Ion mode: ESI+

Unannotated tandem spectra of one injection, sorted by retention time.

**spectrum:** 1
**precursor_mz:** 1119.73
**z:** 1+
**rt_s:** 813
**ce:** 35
	1075.69 = 10000
END

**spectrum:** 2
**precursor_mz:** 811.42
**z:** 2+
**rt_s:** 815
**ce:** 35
	308.28 = 322
	666.19 = 1765
	666.93 = 465
	680.22 = 4944
	680.98 = 1626
	722.77 = 1232
	723.55 = 349
	727.96 = 557
	736.75 = 10000
	737.48 = 3091
	780.15 = 253
	788.46 = 2207
	793.24 = 651
	793.95 = 744
	994.49 = 215
	995.53 = 381
	1065.44 = 473
	1066.46 = 760
	1164.50 = 865
	1165.50 = 1608
	1166.57 = 526
	1221.53 = 402
	1222.57 = 735
	1223.53 = 343
END

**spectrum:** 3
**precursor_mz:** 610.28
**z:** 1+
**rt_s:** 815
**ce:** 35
	195.25 = 1570
	196.26 = 541
	236.18 = 572
	237.29 = 366
	337.34 = 237
	349.29 = 255
	365.16 = 634
	366.17 = 1360
	367.27 = 284
	368.20 = 378
	369.27 = 880
	380.19 = 218
	381.31 = 324
	397.18 = 4502
	398.19 = 10000
	435.28 = 359
	436.17 = 673
	437.19 = 937
	448.16 = 4629
	449.13 = 8970
	577.31 = 220
	578.24 = 3369
	592.20 = 337
	593.26 = 353
END

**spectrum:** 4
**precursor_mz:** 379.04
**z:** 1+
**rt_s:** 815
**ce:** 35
	309.98 = 3206
	310.96 = 10000
END

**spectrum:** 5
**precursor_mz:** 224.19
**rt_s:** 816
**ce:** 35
	121.25 = 266
	124.33 = 314
	150.26 = 569
	158.71 = 439
	164.61 = 340
	165.29 = 892
	167.25 = 446
	178.15 = 7246
	181.23 = 259
	182.97 = 2627
	193.08 = 201
	193.93 = 429
	196.18 = 2537
	197.21 = 401
	200.64 = 1407
	202.48 = 294
	206.34 = 2316
	207.16 = 10000
	208.20 = 536
	215.87 = 514
END

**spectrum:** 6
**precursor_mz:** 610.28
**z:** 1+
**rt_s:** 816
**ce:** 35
	174.18 = 345
	192.18 = 227
	195.20 = 1649
	196.25 = 553
	224.26 = 268
	236.18 = 598
	237.24 = 308
	365.19 = 732
	366.23 = 1284
	368.31 = 579
	369.35 = 925
	381.24 = 284
	397.22 = 4963
	398.30 = 9858
	435.19 = 218
	436.14 = 794
	437.20 = 1316
	448.17 = 5908
	449.28 = 10000
	577.31 = 360
	578.28 = 3098
	592.13 = 518
	593.24 = 371
END

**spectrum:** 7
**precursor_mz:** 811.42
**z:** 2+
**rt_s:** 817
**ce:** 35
	308.12 = 266
	456.18 = 267
	665.82 = 335
	666.43 = 1312
	680.18 = 5151
	680.87 = 1674
	722.69 = 1007
	723.52 = 605
	727.70 = 372
	728.36 = 452
	736.78 = 10000
	737.41 = 2418
	738.10 = 296
	788.47 = 1969
	793.67 = 830
	794.38 = 216
	995.40 = 251
	1065.41 = 478
	1066.50 = 716
	1067.52 = 243
	1164.54 = 803
	1165.55 = 2330
	1166.57 = 714
	1221.58 = 424
	1222.55 = 695
	1223.45 = 345
END

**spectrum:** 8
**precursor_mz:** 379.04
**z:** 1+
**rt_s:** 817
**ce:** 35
	309.99 = 3208
	310.96 = 10000
END

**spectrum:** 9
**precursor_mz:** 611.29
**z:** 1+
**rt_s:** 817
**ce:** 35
	174.11 = 456
	195.11 = 1620
	196.08 = 866
	197.20 = 482
	236.17 = 558
	237.21 = 382
	238.19 = 369
	365.05 = 530
	366.27 = 1075
	367.29 = 1166
	368.19 = 552
	369.19 = 649
	370.25 = 700
	397.21 = 3347
	398.22 = 7363
	399.28 = 8721
	435.19 = 355
	436.16 = 570
	437.13 = 826
	438.13 = 1439
	448.24 = 2489
	449.26 = 6875
	450.21 = 10000
	562.12 = 365
	578.58 = 790
	579.31 = 4114
	593.42 = 675
	594.43 = 504
END

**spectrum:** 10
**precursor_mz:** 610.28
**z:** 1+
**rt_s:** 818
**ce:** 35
	174.29 = 375
	192.19 = 284
	195.15 = 1942
	196.17 = 379
	224.29 = 262
	236.18 = 998
	237.27 = 398
	337.20 = 242
	365.11 = 1140
	366.19 = 1249
	368.23 = 1236
	369.20 = 920
	397.21 = 9321
	398.22 = 8862
	434.24 = 261
	435.28 = 313
	436.21 = 1331
	437.10 = 1037
	448.16 = 10000
	449.26 = 8906
	577.22 = 1471
	578.28 = 3152
	592.27 = 555
	593.24 = 275
END

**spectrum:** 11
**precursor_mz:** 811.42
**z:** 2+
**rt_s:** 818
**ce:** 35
	308.27 = 256
	555.35 = 294
	666.18 = 1383
	666.94 = 359
	680.25 = 5679
	681.04 = 955
	722.98 = 1707
	727.69 = 228
	728.41 = 310
	736.70 = 10000
	737.43 = 3572
	788.35 = 2006
	789.00 = 905
	793.55 = 1310
	794.48 = 333
	994.43 = 310
	995.49 = 421
	1065.47 = 393
	1066.44 = 790
	1067.56 = 244
	1164.55 = 843
	1165.47 = 1732
	1166.54 = 520
	1221.58 = 405
	1222.57 = 884
	1223.57 = 278
END

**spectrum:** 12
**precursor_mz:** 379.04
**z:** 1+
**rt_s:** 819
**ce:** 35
	309.97 = 3335
	310.95 = 10000
END

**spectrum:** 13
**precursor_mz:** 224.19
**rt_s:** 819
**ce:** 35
	105.15 = 259
	154.15 = 201
	164.47 = 480
	165.15 = 1277
	178.15 = 5845
	183.09 = 2164
	189.10 = 427
	193.08 = 889
	196.15 = 2000
	200.57 = 404
	202.50 = 375
	203.40 = 712
	204.17 = 258
	206.17 = 1316
	207.18 = 10000
	215.07 = 248
	215.83 = 328
	219.77 = 209
	220.56 = 298
END

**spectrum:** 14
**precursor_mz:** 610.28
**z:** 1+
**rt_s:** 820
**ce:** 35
	174.24 = 305
	195.14 = 1593
	196.20 = 494
	224.11 = 285
	236.25 = 677
	237.15 = 467
	336.32 = 218
	365.21 = 948
	366.25 = 1245
	368.40 = 900
	369.29 = 807
	381.19 = 209
	397.23 = 6382
	398.27 = 10000
	434.17 = 235
	435.24 = 268
	436.22 = 944
	437.23 = 1082
	448.22 = 6943
	449.24 = 9448
	577.39 = 922
	578.31 = 3333
	591.57 = 220
	592.37 = 369
	593.26 = 395
END

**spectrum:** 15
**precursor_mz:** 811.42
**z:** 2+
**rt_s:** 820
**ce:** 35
	308.24 = 292
	456.15 = 217
	666.17 = 1500
	666.87 = 363
	680.22 = 5376
	681.00 = 1575
	722.80 = 1398
	723.51 = 750
	728.12 = 412
	736.75 = 10000
	737.46 = 3621
	788.52 = 2159
	789.66 = 247
	793.67 = 868
	794.30 = 323
	802.08 = 280
	994.49 = 319
	995.46 = 411
	1065.47 = 484
	1066.55 = 629
	1067.58 = 345
	1164.66 = 1010
	1165.52 = 1688
	1166.57 = 528
	1221.50 = 371
	1222.51 = 806
	1223.38 = 255
END

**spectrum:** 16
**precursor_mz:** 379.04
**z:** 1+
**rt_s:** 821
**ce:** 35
	309.98 = 3352
	310.94 = 10000
END

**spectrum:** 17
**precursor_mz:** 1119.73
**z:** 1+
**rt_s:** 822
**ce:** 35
	1006.76 = 10000
	1076.29 = 1661
END

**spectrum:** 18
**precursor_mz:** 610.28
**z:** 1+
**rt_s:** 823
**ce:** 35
	174.24 = 257
	195.12 = 1361
	196.19 = 388
	224.29 = 262
	236.31 = 925
	237.18 = 255
	336.22 = 200
	337.26 = 200
	365.21 = 700
	366.22 = 1035
	367.20 = 256
	368.24 = 764
	369.26 = 932
	397.23 = 5854
	398.25 = 10000
	434.31 = 200
	435.14 = 218
	436.22 = 759
	437.10 = 1074
	448.20 = 5991
	449.20 = 9595
	577.34 = 754
	578.34 = 3540
	592.24 = 291
	593.32 = 279
END

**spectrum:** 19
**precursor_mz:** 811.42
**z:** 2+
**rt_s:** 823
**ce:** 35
	308.29 = 270
	538.29 = 244
	665.75 = 438
	666.49 = 1276
	680.14 = 5210
	680.84 = 1277
	681.45 = 263
	722.79 = 1589
	723.42 = 573
	727.87 = 493
	728.75 = 330
	736.74 = 10000
	737.43 = 2529
	788.41 = 2188
	793.56 = 891
	801.91 = 291
	994.40 = 297
	995.40 = 451
	1065.35 = 416
	1066.38 = 820
	1067.50 = 269
	1164.51 = 853
	1165.47 = 1799
	1166.59 = 515
	1221.59 = 540
	1222.49 = 901
	1223.56 = 341
END

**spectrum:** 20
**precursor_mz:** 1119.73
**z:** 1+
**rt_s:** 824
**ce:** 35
	854.98 = 10000
END

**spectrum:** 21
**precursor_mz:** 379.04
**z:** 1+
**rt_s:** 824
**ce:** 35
	310.15 = 4370
	311.07 = 10000
END

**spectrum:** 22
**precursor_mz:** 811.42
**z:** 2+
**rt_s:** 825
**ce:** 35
	308.12 = 242
	538.25 = 209
	665.74 = 254
	666.43 = 1273
	680.22 = 6030
	680.96 = 1570
	722.73 = 1549
	723.41 = 284
	728.02 = 621
	736.78 = 10000
	737.44 = 2542
	788.43 = 1855
	789.24 = 275
	793.63 = 1122
	794.65 = 370
	802.01 = 284
	994.60 = 218
	995.40 = 420
	1065.45 = 361
	1066.48 = 690
	1164.76 = 1028
	1165.56 = 1722
	1166.42 = 471
	1221.62 = 362
	1222.57 = 1039
	1223.54 = 286
END

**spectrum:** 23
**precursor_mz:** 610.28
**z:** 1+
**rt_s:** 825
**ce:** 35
	174.30 = 255
	195.17 = 1486
	196.26 = 247
	224.15 = 283
	236.22 = 862
	237.25 = 232
	336.23 = 215
	365.25 = 1136
	366.21 = 802
	368.20 = 949
	369.22 = 513
	397.23 = 8462
	398.22 = 5332
	434.22 = 295
	436.23 = 1331
	437.24 = 634
	448.19 = 10000
	449.16 = 5381
	577.23 = 1680
	578.22 = 1931
	592.26 = 430
	593.28 = 206
END

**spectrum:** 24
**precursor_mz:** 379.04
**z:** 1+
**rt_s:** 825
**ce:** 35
	310.06 = 3752
	310.96 = 10000
END

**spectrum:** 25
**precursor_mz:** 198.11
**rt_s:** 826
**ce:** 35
	83.27 = 222
	181.16 = 10000
END

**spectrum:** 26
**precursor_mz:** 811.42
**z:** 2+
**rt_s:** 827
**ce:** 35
	308.22 = 268
	665.78 = 240
	666.44 = 1381
	671.91 = 204
	680.22 = 4771
	681.01 = 1257
	722.79 = 1003
	723.54 = 446
	727.87 = 424
	736.42 = 2136
	737.08 = 10000
	788.47 = 1979
	793.68 = 612
	801.95 = 207
	995.48 = 363
	1065.42 = 255
	1066.38 = 697
	1067.55 = 239
	1164.49 = 733
	1165.47 = 1820
	1166.55 = 397
	1221.58 = 392
	1222.52 = 766
	1223.63 = 289
END

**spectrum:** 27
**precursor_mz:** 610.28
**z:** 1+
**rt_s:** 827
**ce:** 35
	174.04 = 248
	195.12 = 1278
	196.26 = 699
	224.08 = 301
	236.22 = 445
	237.19 = 461
	334.24 = 202
	337.27 = 320
	365.31 = 771
	366.22 = 1547
	368.29 = 559
	369.18 = 1143
	397.25 = 4802
	398.24 = 10000
	414.27 = 243
	435.17 = 285
	436.27 = 894
	437.27 = 1061
	448.20 = 4768
	449.22 = 9521
	577.19 = 238
	578.24 = 3665
	592.18 = 349
	593.32 = 404
END

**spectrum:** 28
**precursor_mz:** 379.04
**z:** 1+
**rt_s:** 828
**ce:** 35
	310.01 = 2944
	310.97 = 10000
END

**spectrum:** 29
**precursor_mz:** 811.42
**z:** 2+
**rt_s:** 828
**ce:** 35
	308.22 = 298
	439.22 = 235
	456.07 = 219
	666.19 = 1383
	666.99 = 544
	671.93 = 257
	680.16 = 5640
	680.94 = 1836
	722.85 = 956
	723.47 = 811
	727.76 = 310
	728.60 = 425
	736.77 = 10000
	737.48 = 3608
	788.44 = 2404
	793.54 = 1172
	802.20 = 435
	994.39 = 277
	995.44 = 357
	1065.43 = 493
	1066.48 = 740
	1067.53 = 276
	1164.67 = 1070
	1165.54 = 2092
	1166.52 = 624
	1221.49 = 399
	1222.62 = 750
	1359.47 = 215
END

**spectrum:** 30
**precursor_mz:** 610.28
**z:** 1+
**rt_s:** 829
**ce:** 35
	174.11 = 222
	195.08 = 1757
	196.21 = 641
	224.22 = 233
	236.27 = 1071
	237.26 = 291
	337.27 = 217
	365.18 = 905
	366.33 = 1400
	368.24 = 796
	369.20 = 822
	397.23 = 5986
	398.20 = 10000
	413.21 = 204
	414.28 = 254
	435.27 = 369
	436.14 = 889
	437.17 = 1520
	448.16 = 7104
	449.16 = 9839
	561.29 = 261
	577.31 = 669
	578.24 = 4412
	592.24 = 478
	593.18 = 380
END

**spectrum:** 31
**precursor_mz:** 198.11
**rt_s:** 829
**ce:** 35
	181.15 = 10000
END

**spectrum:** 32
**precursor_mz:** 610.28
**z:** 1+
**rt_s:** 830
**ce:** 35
	195.07 = 1429
	196.19 = 411
	236.14 = 575
	237.24 = 472
	365.20 = 732
	366.19 = 1420
	368.21 = 493
	369.16 = 718
	381.16 = 263
	397.20 = 4185
	398.20 = 10000
	399.22 = 219
	436.09 = 723
	437.15 = 1126
	448.19 = 5342
	449.18 = 8599
	577.42 = 532
	578.34 = 3503
	592.15 = 334
	593.22 = 408
END

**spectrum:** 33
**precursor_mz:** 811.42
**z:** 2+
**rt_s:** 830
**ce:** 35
	308.21 = 358
	439.08 = 231
	456.15 = 257
	538.16 = 249
	666.36 = 1625
	680.21 = 5850
	680.99 = 1781
	722.90 = 1802
	727.68 = 257
	728.49 = 439
	736.74 = 10000
	737.47 = 2834
	780.13 = 256
	788.50 = 2250
	793.61 = 699
	802.20 = 314
	994.60 = 257
	995.45 = 330
	1065.50 = 541
	1066.49 = 946
	1067.49 = 259
	1164.58 = 936
	1165.53 = 1919
	1166.53 = 586
	1221.56 = 359
	1222.53 = 961
	1223.56 = 264
END

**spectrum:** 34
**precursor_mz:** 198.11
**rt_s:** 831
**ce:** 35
	181.15 = 10000
END

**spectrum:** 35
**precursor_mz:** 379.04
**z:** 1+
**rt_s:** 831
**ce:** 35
	310.00 = 3052
	310.95 = 10000
END

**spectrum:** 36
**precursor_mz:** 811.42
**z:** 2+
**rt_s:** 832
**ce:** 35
	308.27 = 346
	456.20 = 205
	555.28 = 209
	666.12 = 1978
	666.90 = 365
	680.12 = 6533
	680.94 = 1036
	722.74 = 1731
	723.49 = 302
	727.79 = 619
	736.27 = 4724
	736.97 = 10000
	737.94 = 210
	788.19 = 2125
	788.96 = 618
	792.74 = 206
	793.56 = 935
	801.71 = 334
	994.40 = 367
	995.43 = 398
	1065.51 = 696
	1066.43 = 616
	1164.46 = 1521
	1165.50 = 1460
	1166.56 = 554
	1221.53 = 606
	1222.52 = 734
	1223.60 = 265
END

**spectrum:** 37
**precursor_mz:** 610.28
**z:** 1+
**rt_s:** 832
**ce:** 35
	174.29 = 308
	192.24 = 238
	195.14 = 1862
	196.23 = 669
	236.27 = 639
	237.25 = 536
	349.19 = 244
	365.17 = 880
	366.25 = 983
	368.23 = 600
	369.20 = 1371
	380.41 = 204
	397.25 = 5151
	398.26 = 9570
	435.46 = 285
	436.20 = 864
	437.15 = 1176
	448.18 = 6035
	449.26 = 10000
	577.43 = 754
	578.32 = 2642
	592.14 = 510
	593.16 = 225
END

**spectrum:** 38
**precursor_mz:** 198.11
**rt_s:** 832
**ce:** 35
	181.13 = 10000
END

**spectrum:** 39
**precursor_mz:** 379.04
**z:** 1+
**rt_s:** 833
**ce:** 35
	309.92 = 2927
	310.95 = 10000
END

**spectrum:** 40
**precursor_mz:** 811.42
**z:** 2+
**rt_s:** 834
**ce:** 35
	308.15 = 372
	456.09 = 269
	666.23 = 1747
	666.96 = 544
	671.50 = 221
	680.19 = 5337
	680.92 = 1791
	722.79 = 1660
	723.52 = 394
	727.74 = 561
	728.40 = 462
	736.75 = 10000
	737.46 = 3091
	780.42 = 226
	788.47 = 2600
	793.22 = 626
	794.01 = 825
	994.46 = 311
	995.56 = 504
	1065.47 = 715
	1066.55 = 598
	1067.61 = 259
	1164.53 = 1183
	1165.54 = 1924
	1166.48 = 542
	1221.57 = 437
	1222.56 = 916
	1223.36 = 318
END

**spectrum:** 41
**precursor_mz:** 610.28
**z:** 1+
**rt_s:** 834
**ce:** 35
	174.14 = 250
	195.06 = 1306
	196.13 = 444
	224.17 = 266
	236.17 = 717
	237.30 = 336
	337.17 = 242
	365.20 = 693
	366.25 = 1066
	368.07 = 692
	369.20 = 940
	397.21 = 4373
	398.20 = 10000
	399.20 = 201
	434.08 = 231
	435.19 = 396
	436.14 = 583
	437.15 = 1482
	448.17 = 4834
	449.20 = 9160
	561.25 = 271
	577.23 = 327
	578.23 = 3960
	593.30 = 410
END

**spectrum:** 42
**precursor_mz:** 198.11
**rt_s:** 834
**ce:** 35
	181.14 = 10000
END

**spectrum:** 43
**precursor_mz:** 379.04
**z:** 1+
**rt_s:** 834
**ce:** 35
	309.99 = 3110
	310.99 = 10000
END

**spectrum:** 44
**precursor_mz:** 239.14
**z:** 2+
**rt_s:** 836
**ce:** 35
	87.47 = 756
	119.34 = 1508
	121.33 = 541
	123.12 = 1004
	133.27 = 2390
	147.22 = 594
	165.40 = 828
	166.19 = 956
	166.98 = 645
	183.14 = 554
	193.02 = 2363
	194.16 = 916
	195.18 = 1755
	197.27 = 645
	198.27 = 1270
	203.25 = 1367
	208.20 = 2959
	209.27 = 948
	211.27 = 1005
	215.53 = 2040
	221.12 = 10000
	229.55 = 1799
	230.21 = 3174
	231.26 = 1649
	232.49 = 800
	259.35 = 668
	301.77 = 919
	361.22 = 821
END

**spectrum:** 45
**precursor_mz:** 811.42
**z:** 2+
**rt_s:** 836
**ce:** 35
	308.26 = 224
	538.20 = 218
	666.19 = 1385
	666.98 = 417
	679.85 = 1307
	680.48 = 4380
	722.77 = 1737
	723.46 = 505
	727.99 = 493
	736.76 = 10000
	737.42 = 2225
	788.49 = 2488
	793.56 = 1008
	794.44 = 236
	802.03 = 246
	994.65 = 320
	1065.44 = 538
	1066.47 = 833
	1067.44 = 257
	1164.55 = 773
	1165.53 = 1482
	1166.56 = 445
	1221.56 = 346
	1222.54 = 699
	1223.57 = 316
END

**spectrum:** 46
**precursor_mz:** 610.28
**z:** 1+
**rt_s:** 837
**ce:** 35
	174.26 = 395
	175.26 = 201
	192.27 = 221
	195.23 = 1653
	196.21 = 652
	224.14 = 362
	236.17 = 828
	237.27 = 286
	337.11 = 257
	349.32 = 213
	354.28 = 228
	365.19 = 884
	366.18 = 1566
	368.20 = 793
	369.31 = 1088
	397.22 = 6470
	398.27 = 10000
	403.88 = 260
	435.50 = 291
	436.21 = 964
	437.27 = 1228
	448.24 = 6602
	449.26 = 9912
	561.22 = 291
	577.18 = 839
	578.23 = 3599
	592.32 = 410
	593.40 = 275
END

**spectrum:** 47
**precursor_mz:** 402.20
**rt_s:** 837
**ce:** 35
	115.35 = 432
	132.78 = 431
	170.01 = 469
	181.22 = 629
	195.21 = 3181
	222.77 = 3506
	240.07 = 834
	252.16 = 2301
	252.93 = 10000
	258.39 = 947
	259.06 = 1096
	277.24 = 975
	281.50 = 381
	286.24 = 444
	294.91 = 2239
	296.98 = 416
	313.32 = 570
	321.27 = 380
	335.77 = 453
	344.14 = 412
	352.21 = 528
	353.44 = 720
	360.32 = 477
	381.29 = 406
	383.69 = 2327
	384.61 = 3521
	385.92 = 436
	392.80 = 2695
END

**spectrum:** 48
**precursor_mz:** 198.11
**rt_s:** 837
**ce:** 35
	181.14 = 10000
END

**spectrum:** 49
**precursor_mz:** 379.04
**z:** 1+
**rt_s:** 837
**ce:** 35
	309.97 = 2891
	311.04 = 10000
END

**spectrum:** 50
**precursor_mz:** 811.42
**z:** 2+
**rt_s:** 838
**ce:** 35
	308.14 = 229
	456.03 = 271
	538.26 = 202
	666.25 = 1245
	667.00 = 409
	679.81 = 1154
	680.48 = 4744
	681.42 = 300
	722.76 = 1426
	723.54 = 590
	727.91 = 646
	736.80 = 10000
	737.51 = 1913
	779.62 = 360
	788.49 = 2266
	793.57 = 1038
	802.18 = 224
	995.45 = 401
	1065.43 = 452
	1066.44 = 677
	1164.56 = 778
	1165.53 = 1863
	1166.56 = 408
	1221.48 = 277
	1222.46 = 857
	1223.56 = 279
	1359.57 = 201
END

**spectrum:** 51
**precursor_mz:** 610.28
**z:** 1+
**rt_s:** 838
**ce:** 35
	174.25 = 240
	195.12 = 1506
	196.10 = 499
	224.34 = 205
	236.18 = 793
	237.24 = 355
	336.14 = 203
	349.27 = 315
	365.29 = 1057
	366.29 = 898
	367.21 = 241
	368.13 = 544
	369.31 = 1052
	397.23 = 5444
	398.22 = 10000
	434.56 = 382
	435.97 = 771
	437.24 = 1290
	448.26 = 5293
	449.22 = 9321
	561.26 = 285
	577.27 = 404
	578.31 = 3569
	592.29 = 384
	593.13 = 292
END
